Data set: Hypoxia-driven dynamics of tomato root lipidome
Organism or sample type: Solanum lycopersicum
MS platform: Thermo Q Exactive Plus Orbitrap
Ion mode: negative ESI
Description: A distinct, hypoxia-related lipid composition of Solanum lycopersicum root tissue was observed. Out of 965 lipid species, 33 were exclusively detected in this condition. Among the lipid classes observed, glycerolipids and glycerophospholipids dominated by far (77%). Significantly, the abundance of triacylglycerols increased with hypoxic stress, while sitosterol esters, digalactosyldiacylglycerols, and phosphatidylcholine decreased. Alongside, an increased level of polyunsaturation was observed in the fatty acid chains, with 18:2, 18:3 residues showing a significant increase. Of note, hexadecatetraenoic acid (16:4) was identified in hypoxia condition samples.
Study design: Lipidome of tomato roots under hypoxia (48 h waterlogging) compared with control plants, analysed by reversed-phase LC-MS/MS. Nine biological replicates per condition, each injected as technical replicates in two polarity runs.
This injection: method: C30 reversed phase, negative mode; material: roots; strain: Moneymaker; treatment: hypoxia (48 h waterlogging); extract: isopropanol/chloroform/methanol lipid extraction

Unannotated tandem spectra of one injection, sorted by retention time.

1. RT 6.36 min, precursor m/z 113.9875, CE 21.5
mz,intensity
68.9942,100
69.9976,85
70.0190,37
94.0837,4
97.9298,46
111.8452,4
113.9877,21

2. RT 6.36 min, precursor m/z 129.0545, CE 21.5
mz,intensity
57.0330,16
71.0452,96
84.9373,26
84.9837,35
85.0281,94
99.9241,100
101.0229,41
103.0533,18
129.0540,29

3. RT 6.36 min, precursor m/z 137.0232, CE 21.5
mz,intensity
70.9552,11
93.0332,82
111.1521,10
137.0230,100

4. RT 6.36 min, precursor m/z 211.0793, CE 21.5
mz,intensity
92.0044,3
116.9282,32
167.0700,4
167.1070,12
178.8581,11
179.8583,6
211.0794,100

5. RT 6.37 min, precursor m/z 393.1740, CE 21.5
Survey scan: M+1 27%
mz,intensity
69.0240,3
71.0300,10
71.0344,5
99.9245,4
115.9191,3
116.9275,4
311.7757,3
361.0335,4
393.1740,100

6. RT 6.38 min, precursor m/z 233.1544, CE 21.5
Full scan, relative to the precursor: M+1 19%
mz,intensity
51.0279,1
53.9108,1
83.0484,1
159.0658,1
188.9421,1
233.1542,100

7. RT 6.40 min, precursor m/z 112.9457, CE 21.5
mz,intensity
68.9942,100

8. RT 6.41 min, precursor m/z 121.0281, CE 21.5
mz,intensity
83.8737,3
94.0285,7
121.0282,100

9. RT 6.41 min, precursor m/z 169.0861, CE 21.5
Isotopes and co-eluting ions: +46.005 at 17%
mz,intensity
69.8800,8
69.8840,40
71.0487,6
83.0487,5
97.0642,8
125.0593,10
125.0958,100
126.0989,5
134.8935,7
169.0860,40

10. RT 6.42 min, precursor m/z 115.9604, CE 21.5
mz,intensity
70.6655,11
99.9243,100

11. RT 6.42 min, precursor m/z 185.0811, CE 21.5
mz,intensity
70.9264,40
70.9294,13
99.9243,8
123.0801,11
125.0957,23
138.8890,8
140.8988,43
141.0909,100
156.8937,66
185.0812,75

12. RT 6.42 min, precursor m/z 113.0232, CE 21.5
mz,intensity
68.9942,100

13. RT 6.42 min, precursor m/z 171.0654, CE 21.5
mz,intensity
50.9635,7
71.0827,34
109.0641,11
115.9194,9
127.0751,100
127.1116,13
171.0660,48

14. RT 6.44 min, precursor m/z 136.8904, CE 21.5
mz,intensity
51.0321,1
76.9491,1
93.0331,10
99.9245,2
109.0277,2
136.8905,100

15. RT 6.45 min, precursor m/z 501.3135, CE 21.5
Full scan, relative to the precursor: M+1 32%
mz,intensity
50.9708,2
52.9578,2
71.0830,4
71.0873,8
184.7817,2
268.2230,2
463.6523,2
501.3137,100

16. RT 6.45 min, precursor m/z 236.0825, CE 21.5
mz,intensity
70.9556,17
87.9240,16
103.9186,45
104.9271,14
174.0083,32
176.0247,89
178.0395,100
206.9448,17
213.2726,16
236.0850,21

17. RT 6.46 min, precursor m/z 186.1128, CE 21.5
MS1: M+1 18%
mz,intensity
115.9199,3
125.0958,61
139.8877,4
141.9042,3
142.0944,4
142.8967,4
158.8923,7
169.0860,2
186.1126,100

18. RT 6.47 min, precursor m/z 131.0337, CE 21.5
mz,intensity
59.0124,4
85.0644,8
87.0435,30
98.9376,7
99.9242,38
113.9249,100
131.0336,20

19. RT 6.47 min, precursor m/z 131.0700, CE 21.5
mz,intensity
59.0124,5
71.0157,25
85.0644,8
87.0438,28
87.0486,6
92.9285,4
99.9243,46
107.9874,4
113.9249,100
131.0699,23

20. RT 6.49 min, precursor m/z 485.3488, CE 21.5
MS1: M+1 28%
mz,intensity
53.9285,5
70.0108,8
70.0148,35
111.0802,62
173.0810,36
229.1078,74
247.1183,67
255.2059,4
255.2329,98
485.3489,100

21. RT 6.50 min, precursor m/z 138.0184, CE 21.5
mz,intensity
69.9284,38
108.0203,11
138.0184,100

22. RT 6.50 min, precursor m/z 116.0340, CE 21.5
mz,intensity
99.9243,100
100.9245,6

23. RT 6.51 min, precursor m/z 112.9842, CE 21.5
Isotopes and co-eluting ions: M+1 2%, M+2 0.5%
mz,intensity
68.9942,100
112.9842,9

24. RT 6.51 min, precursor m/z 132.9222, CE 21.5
mz,intensity
100.9321,9
115.9193,100
116.9195,5
132.9221,17

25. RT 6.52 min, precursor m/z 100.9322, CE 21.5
mz,intensity
99.9243,29
100.9020,1
100.9246,26
100.9321,100
100.9657,1

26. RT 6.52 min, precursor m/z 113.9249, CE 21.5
mz,intensity
68.9942,19
69.9976,18
97.9299,10
113.9249,100

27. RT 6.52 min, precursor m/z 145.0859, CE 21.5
mz,intensity
83.0488,3
99.9245,6
100.9322,73
101.0594,3
101.9323,8
115.9194,100
116.9194,12
116.9274,5
145.0858,2

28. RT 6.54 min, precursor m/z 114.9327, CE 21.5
mz,intensity
68.9941,8
97.9299,8
99.9243,76
114.9327,100

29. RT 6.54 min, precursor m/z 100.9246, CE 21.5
mz,intensity
70.9055,5
100.9246,100

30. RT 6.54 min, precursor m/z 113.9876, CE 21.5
mz,intensity
68.9942,100
69.9976,79
70.0173,24
70.0216,14
70.0285,5
93.0656,3
97.9298,62
113.9879,13

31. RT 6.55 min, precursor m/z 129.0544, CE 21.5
mz,intensity
85.0279,100
99.9242,62
101.0232,25
129.0544,46

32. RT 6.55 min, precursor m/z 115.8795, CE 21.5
mz,intensity
70.3297,17
99.9243,100
115.8787,6

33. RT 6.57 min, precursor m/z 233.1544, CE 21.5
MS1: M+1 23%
mz,intensity
83.0485,2
97.0643,1
128.0921,1
129.0178,1
159.0654,2
193.2500,1
233.1542,100

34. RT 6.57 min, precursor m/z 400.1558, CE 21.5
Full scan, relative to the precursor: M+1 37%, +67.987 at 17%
mz,intensity
99.9243,64
100.9322,18
115.9194,42
116.9280,3
144.9221,44
234.8804,3
355.1582,100

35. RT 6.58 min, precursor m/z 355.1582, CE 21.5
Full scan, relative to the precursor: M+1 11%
mz,intensity
99.9247,1
116.9271,8
250.7994,1
311.1688,2
355.1582,100

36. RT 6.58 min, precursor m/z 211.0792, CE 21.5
mz,intensity
88.9826,3
116.9285,23
167.1070,17
178.8578,8
179.8576,5
198.9619,3
211.0792,100

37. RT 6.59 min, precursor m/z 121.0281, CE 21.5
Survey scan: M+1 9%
mz,intensity
91.0500,2
94.0283,8
121.0282,100

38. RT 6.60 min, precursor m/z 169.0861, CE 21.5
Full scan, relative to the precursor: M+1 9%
mz,intensity
65.0244,4
70.0718,8
70.0759,32
71.0486,13
79.0082,4
97.0643,9
125.0595,6
125.0959,100
126.0985,5
169.0860,46

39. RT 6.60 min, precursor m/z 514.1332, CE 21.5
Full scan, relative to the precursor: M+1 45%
mz,intensity
99.9243,96
116.9274,11
158.9741,12
199.8501,65
200.8581,100
325.3225,6
355.1579,61
439.0898,7
455.0813,12
472.7650,7

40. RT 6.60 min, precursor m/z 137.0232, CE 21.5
mz,intensity
58.9626,8
70.9643,9
93.0331,100
137.0231,88

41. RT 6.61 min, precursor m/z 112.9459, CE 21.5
mz,intensity
68.9942,100

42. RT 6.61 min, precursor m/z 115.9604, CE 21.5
mz,intensity
99.9244,100
115.9605,5

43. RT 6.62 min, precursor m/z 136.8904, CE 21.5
mz,intensity
93.0332,8
97.9529,1
109.0281,1
136.8905,100

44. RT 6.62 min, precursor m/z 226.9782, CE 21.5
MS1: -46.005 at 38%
mz,intensity
68.9941,6
112.9842,100
115.9193,2
139.9795,2
158.9739,4
209.1168,4

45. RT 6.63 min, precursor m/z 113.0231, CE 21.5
mz,intensity
68.9942,100

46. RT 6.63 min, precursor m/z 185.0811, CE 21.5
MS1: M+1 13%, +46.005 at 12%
mz,intensity
71.0474,32
71.0509,8
123.0802,8
125.0957,25
127.8883,10
138.8885,10
140.8987,53
141.0910,93
156.8937,100
185.0813,59

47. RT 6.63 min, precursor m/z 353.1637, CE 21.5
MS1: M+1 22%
mz,intensity
68.9841,30
97.9304,1
113.9246,2
114.9327,6
309.1727,2
353.1634,100

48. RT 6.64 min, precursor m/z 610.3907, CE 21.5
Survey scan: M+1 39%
mz,intensity
355.1583,100

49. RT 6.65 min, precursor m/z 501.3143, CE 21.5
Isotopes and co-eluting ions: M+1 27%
mz,intensity
71.0141,2
71.0184,1
307.0220,1
458.1675,1
501.3138,100

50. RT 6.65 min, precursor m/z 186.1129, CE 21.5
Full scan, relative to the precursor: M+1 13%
mz,intensity
115.9196,3
125.0959,60
127.8884,4
139.8883,5
141.9034,4
142.0941,3
142.8968,12
147.8450,2
158.8919,19
186.1127,100

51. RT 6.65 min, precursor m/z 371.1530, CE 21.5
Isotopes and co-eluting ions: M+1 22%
mz,intensity
100.9324,2
115.9194,14
116.9268,3
119.1146,2
195.1013,4
239.8555,2
339.1638,26
353.2099,3
371.1530,100

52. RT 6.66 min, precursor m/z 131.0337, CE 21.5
mz,intensity
61.0566,5
69.0333,5
85.0645,12
87.0436,27
98.9376,5
99.9243,36
113.9249,100
131.0339,12

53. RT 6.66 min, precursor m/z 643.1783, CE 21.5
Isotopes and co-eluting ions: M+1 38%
mz,intensity
100.9322,18
111.9914,3
115.9193,53
158.9744,100
176.1139,3
203.1414,3
245.0899,3
265.2532,4
283.2751,3

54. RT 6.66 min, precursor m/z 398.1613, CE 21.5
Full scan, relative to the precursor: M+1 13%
mz,intensity
97.9299,44
98.9377,18
113.9248,35
142.9278,42
353.1646,100

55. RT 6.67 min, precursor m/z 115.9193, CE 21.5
mz,intensity
99.9243,11
115.9194,100

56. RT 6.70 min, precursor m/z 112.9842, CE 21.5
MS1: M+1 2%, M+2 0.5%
mz,intensity
68.9943,100
112.9843,10

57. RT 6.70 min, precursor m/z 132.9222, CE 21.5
mz,intensity
100.9322,9
115.9194,100
116.9197,5
132.9222,22

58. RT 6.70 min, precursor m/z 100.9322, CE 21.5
mz,intensity
70.9082,2
100.9321,100

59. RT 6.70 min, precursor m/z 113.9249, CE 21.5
mz,intensity
68.9942,33
69.9976,33
97.9299,13
98.9357,1
109.0636,1
113.9249,100

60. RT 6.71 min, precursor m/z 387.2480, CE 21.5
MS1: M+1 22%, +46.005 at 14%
mz,intensity
85.0285,3
116.9271,3
147.0553,6
149.8873,2
162.0246,4
163.0324,35
289.0884,3
355.1580,8
359.2536,23
387.2476,100

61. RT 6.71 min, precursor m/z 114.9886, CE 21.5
mz,intensity
68.9942,15
97.9299,11
99.9243,100

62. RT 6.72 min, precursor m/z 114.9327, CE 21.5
mz,intensity
68.9942,14
70.9078,7
97.9299,10
99.9243,73
114.9327,100

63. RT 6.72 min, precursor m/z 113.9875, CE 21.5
mz,intensity
53.0208,3
58.0421,2
68.9942,100
69.9976,98
97.9299,38
113.9876,20

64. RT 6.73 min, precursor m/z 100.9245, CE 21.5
mz,intensity
70.0180,8
70.0224,4
100.9246,100

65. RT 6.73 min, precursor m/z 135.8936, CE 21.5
mz,intensity
65.0478,3
71.0448,7
71.0488,8
71.0527,2
93.0329,4
99.9245,4
105.0681,3
135.8934,100

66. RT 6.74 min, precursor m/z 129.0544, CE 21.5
mz,intensity
65.9357,25
70.9816,97
70.9858,39
84.9373,33
85.0280,67
99.9244,100
101.0231,47
129.0548,48

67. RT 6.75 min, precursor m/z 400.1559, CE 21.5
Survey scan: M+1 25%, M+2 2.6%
mz,intensity
99.9243,60
100.9321,17
115.9193,37
116.9272,4
144.9223,44
355.1583,100

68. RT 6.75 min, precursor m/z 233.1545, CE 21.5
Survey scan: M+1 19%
mz,intensity
75.0300,1
83.0486,2
159.8599,1
188.9422,1
233.1541,100

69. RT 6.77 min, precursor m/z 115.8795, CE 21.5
mz,intensity
99.9243,100
115.8772,8

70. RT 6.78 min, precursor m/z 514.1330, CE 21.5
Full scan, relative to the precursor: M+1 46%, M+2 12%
mz,intensity
99.9243,100
115.9197,6
116.9272,10
158.9744,16
199.8501,68
200.8582,99
258.9008,9
355.1581,67
439.0895,7
455.0816,12

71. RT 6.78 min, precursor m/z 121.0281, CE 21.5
mz,intensity
83.8888,2
94.0284,6
121.0282,100

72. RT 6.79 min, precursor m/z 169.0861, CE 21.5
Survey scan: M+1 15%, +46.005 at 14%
mz,intensity
71.0487,6
97.0643,4
98.8879,3
123.0799,4
125.0591,5
125.0958,100
134.8939,4
169.0860,35

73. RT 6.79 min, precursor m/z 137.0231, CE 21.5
mz,intensity
52.9426,10
93.0333,94
137.0232,100

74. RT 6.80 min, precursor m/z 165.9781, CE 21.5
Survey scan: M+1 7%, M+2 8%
mz,intensity
57.9743,1
59.9661,1
70.0316,6
121.1073,1
134.0055,1
138.0549,1
165.9780,100

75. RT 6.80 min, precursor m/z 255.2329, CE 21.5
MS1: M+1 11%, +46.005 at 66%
mz,intensity
196.8702,1
255.2328,100

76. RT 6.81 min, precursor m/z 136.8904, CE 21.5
mz,intensity
80.0614,1
93.0332,7
136.8905,100

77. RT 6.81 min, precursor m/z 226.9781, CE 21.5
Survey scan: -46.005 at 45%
mz,intensity
68.9943,8
70.9445,3
79.9942,2
80.0602,2
93.0238,2
112.9842,100
158.9749,6
182.8474,3
183.1016,3
209.1171,3

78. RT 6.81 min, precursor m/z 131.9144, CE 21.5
mz,intensity
99.9244,6
100.9322,5
115.9193,100

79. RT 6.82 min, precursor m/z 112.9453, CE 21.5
mz,intensity
68.9942,100

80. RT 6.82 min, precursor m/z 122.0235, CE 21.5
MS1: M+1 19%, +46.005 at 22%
mz,intensity
74.9199,6
94.0284,36
122.0235,100

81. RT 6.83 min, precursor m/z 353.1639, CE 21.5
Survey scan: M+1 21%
mz,intensity
65.0626,1
68.9844,22
90.1031,1
97.9303,1
113.9251,1
114.9326,7
166.8454,1
309.1755,2
341.9542,1
353.1645,100

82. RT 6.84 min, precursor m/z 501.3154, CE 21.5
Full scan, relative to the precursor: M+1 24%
mz,intensity
70.9266,4
70.9308,2
112.9841,2
118.0394,1
239.9627,1
250.1326,1
349.6579,1
498.8443,1
501.3136,100

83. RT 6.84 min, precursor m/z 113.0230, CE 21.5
mz,intensity
68.9942,100

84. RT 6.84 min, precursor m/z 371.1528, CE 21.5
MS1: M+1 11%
mz,intensity
82.9589,2
100.9319,3
115.9195,16
181.8660,2
195.1017,7
329.2136,3
339.1628,27
353.2136,4
354.1508,4
371.1528,100

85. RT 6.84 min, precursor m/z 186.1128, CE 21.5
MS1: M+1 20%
mz,intensity
53.0377,2
64.8822,2
125.0958,61
139.8882,6
141.9037,3
142.0949,3
142.8969,10
158.8920,17
169.0850,3
186.1126,100

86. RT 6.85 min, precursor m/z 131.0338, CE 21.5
mz,intensity
85.0643,10
87.0437,23
97.0532,4
98.9378,8
99.9244,29
113.9248,100
131.0336,16

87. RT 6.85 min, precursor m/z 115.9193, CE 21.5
mz,intensity
99.9243,11
115.9193,100

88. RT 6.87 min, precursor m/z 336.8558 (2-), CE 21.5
mz,intensity
70.1713,40
75.0071,7
245.8153,5
246.8234,100
256.9965,5
339.1932,5
381.8078,6
384.8619,5
463.0458,5
466.5894,5

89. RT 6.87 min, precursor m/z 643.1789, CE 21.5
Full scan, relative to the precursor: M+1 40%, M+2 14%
mz,intensity
100.9321,19
115.9195,47
158.9744,100
436.6526,6
498.0976,6

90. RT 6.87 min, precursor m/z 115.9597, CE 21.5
mz,intensity
99.9243,100
115.9571,5

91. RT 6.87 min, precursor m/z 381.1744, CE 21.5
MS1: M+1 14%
mz,intensity
62.9384,1
86.0442,1
100.9326,1
115.9191,2
116.9273,7
139.0179,1
174.0533,1
337.1823,1
372.9989,1
381.1737,100

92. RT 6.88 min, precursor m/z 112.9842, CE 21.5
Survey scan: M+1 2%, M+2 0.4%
mz,intensity
68.9942,100
112.9842,9

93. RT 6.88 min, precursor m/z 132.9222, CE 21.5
mz,intensity
100.9321,8
115.9193,100
116.9197,4
132.9221,20

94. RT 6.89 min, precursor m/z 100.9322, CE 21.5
mz,intensity
99.9243,26
100.8997,1
100.9246,24
100.9321,100
100.9671,1

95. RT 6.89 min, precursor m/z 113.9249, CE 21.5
mz,intensity
68.9943,37
69.9976,36
74.9646,1
83.0524,1
97.9298,13
113.9249,100

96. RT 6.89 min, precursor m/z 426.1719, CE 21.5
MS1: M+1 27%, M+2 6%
mz,intensity
99.9243,66
100.9321,14
115.9193,34
116.9272,4
140.0325,2
144.9223,42
211.0311,3
352.3886,3
381.1739,100

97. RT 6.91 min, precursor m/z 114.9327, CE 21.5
mz,intensity
68.9943,15
71.0486,2
97.9297,10
99.9243,78
114.9327,100

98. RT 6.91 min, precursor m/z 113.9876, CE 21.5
mz,intensity
68.9942,100
69.9976,87
81.9927,2
97.9299,31
113.9876,14

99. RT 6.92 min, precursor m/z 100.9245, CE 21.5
mz,intensity
99.9243,28
100.8979,1
100.9246,27
100.9321,100
100.9633,1

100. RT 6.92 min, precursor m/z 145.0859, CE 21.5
mz,intensity
71.0825,6
83.0487,4
99.9242,8
100.9322,79
101.0591,3
101.9323,8
115.9193,100
116.9194,12
116.9273,4
145.0862,3
